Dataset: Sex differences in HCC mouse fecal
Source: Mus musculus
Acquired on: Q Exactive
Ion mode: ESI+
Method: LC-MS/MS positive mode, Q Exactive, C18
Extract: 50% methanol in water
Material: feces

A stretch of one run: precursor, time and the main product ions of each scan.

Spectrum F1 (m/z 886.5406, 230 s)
(145.101 13)
(147.118 10)
(159.117 19)
(199.148 13)
(213.164 19)
(227.144 15)
(227.179 11)
(241.196 14)
(245.154 26)
(253.195 66)
(259.170 15)
(309.221 11)
(319.242 31)
(327.232 256)
(337.253 44)
(345.243 148)
(355.264 999)
(363.254 36)
(373.275 288)
(391.284 14)
(398.292 36)
(408.312 276)
(426.322 45)

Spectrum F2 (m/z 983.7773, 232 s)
(91.889 65)
(112.076 113)
(163.900 50)
(207.894 45)
(319.244 53)
(337.252 60)
(352.234 48)
(354.405 47)
(355.024 53)
(356.175 48)
(394.314 112)
(412.322 201)
(430.334 213)
(448.344 157)
(483.396 109)
(501.404 298)
(519.417 999)
(774.955 54)
(983.785 506)

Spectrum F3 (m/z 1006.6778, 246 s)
(190.128 52)
(197.840 56)
(412.321 112)
(418.497 54)
(512.683 59)
(583.952 57)
(648.495 59)
(908.704 144)
(926.720 999)

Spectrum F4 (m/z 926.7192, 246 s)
(85.013 53)
(142.938 60)
(282.756 59)
(392.964 59)
(412.322 104)
(430.331 139)
(448.344 76)
(450.794 58)
(671.439 76)
(723.562 75)
(872.676 68)
(908.704 147)
(926.721 999)

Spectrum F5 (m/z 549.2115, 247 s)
(142.939 803)
(298.978 17)
(429.262 153)
(531.367 21)
(549.211 999)

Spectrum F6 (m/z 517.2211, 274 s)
(142.939 999)
(170.916 13)
(288.320 12)
(308.874 12)
(397.273 107)
(489.835 14)
(501.590 13)
(517.222 51)

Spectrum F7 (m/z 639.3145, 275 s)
(91.090 17)
(210.051 51)
(211.058 41)
(212.066 228)
(220.746 21)
(224.066 999)
(242.185 19)
(248.212 22)
(265.914 18)
(313.152 163)
(315.169 131)
(326.871 19)
(333.062 20)
(335.134 703)
(337.150 267)
(347.134 225)
(356.733 19)
(392.151 20)
(433.744 19)
(489.330 25)
(585.087 29)
(639.313 248)

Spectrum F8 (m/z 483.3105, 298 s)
(88.912 19)
(136.924 20)
(207.101 33)
(209.115 26)
(324.292 21)
(333.242 20)
(437.265 476)
(465.232 36)
(465.298 768)
(483.308 999)

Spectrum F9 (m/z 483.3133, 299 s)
(203.052 21)
(207.100 38)
(209.115 37)
(244.076 20)
(437.265 428)
(444.138 19)
(465.298 544)
(465.361 32)
(483.308 999)

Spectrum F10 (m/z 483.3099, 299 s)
(87.036 17)
(103.867 16)
(209.115 49)
(216.097 21)
(248.296 19)
(312.138 18)
(437.264 541)
(465.299 599)
(483.308 999)

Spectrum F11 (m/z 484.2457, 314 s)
(81.069 34)
(83.084 23)
(85.100 16)
(88.038 219)
(88.044 28)
(95.084 40)
(97.100 15)
(98.983 34)
(106.049 115)
(109.100 32)
(111.116 17)
(123.115 25)
(124.938 73)
(137.132 10)
(155.011 145)
(167.980 322)
(173.019 25)
(185.989 34)
(234.994 11)
(299.259 633)
(312.253 52)
(379.226 91)
(423.189 999)
(441.198 22)
(484.243 447)

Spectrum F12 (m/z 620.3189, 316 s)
(89.040 12)
(142.941 17)
(167.980 91)
(230.043 999)
(311.163 16)
(413.266 212)
(423.189 369)
(484.242 267)
(620.320 748)
